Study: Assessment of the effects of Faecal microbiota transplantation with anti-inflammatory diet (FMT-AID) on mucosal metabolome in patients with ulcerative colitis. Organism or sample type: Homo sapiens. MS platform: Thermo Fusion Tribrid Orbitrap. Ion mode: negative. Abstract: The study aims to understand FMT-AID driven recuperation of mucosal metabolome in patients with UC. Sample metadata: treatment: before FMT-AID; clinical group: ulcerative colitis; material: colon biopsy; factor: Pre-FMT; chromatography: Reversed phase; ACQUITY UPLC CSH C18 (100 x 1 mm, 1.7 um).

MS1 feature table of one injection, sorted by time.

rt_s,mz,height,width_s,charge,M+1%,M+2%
237,380.0605,1.5e4,34,-,-,-
237,648.1312,1.5e4,7,-,-,-
237,588.1388,1.4e4,9,-,-,-
237,573.1282,1.4e4,7,-,-,-
237,656.1464,1.3e4,14,-,-,-
237,601.1535,1.3e4,7,-,-,-
237,381.0662,1.2e4,7,-,-,-
237,687.0946,1.2e4,12,-,-,-
237,410.0007,1.0e4,12,-,-,-
237,458.0987,9.7e3,7,-,-,-
237,653.0905,9.1e3,7,-,-,-
237,372.1161,8.4e3,11,-,-,-
237,379.0875,7.7e3,11,-,-,-
237,302.1358,7.7e3,14,-,-,-
239,267.0277,8.1e4,11,-,-,-
239,267.1221,7.4e4,14,1,12,-
239,627.0863,5.5e4,14,1,20,-
239,318.0612,5.1e4,14,-,-,-
239,87.0450,4.6e4,11,-,-,-
239,283.0818,4.2e4,12,-,-,-
239,345.0802,4.1e4,14,-,-,-
239,90.9943,3.6e4,20,-,-,-
239,414.1268,2.5e4,9,-,-,-
239,428.0882,2.5e4,12,-,-,-
239,399.0251,2.1e4,12,-,-,-
239,400.0202,2.1e4,14,-,-,-
239,503.1633,1.6e4,7,-,-,-
239,267.0330,1.3e4,12,-,-,-
239,267.0919,1.1e4,11,-,-,-
239,357.0434,1.1e4,9,-,-,-
239,298.0781,1.0e4,7,-,-,-
239,341.0675,9.0e3,7,-,-,-
240,235.0824,1.0e5,11,-,-,-
240,412.0425,3.2e4,16,-,-,-
240,461.9786,2.7e4,20,-,-,-
240,313.0395,2.6e4,14,-,-,-
240,421.0977,2.5e4,7,-,-,-
240,427.0070,2.3e4,16,-,-,-
240,740.1879,1.9e4,20,-,-,-
240,352.0513,1.8e4,18,-,-,-
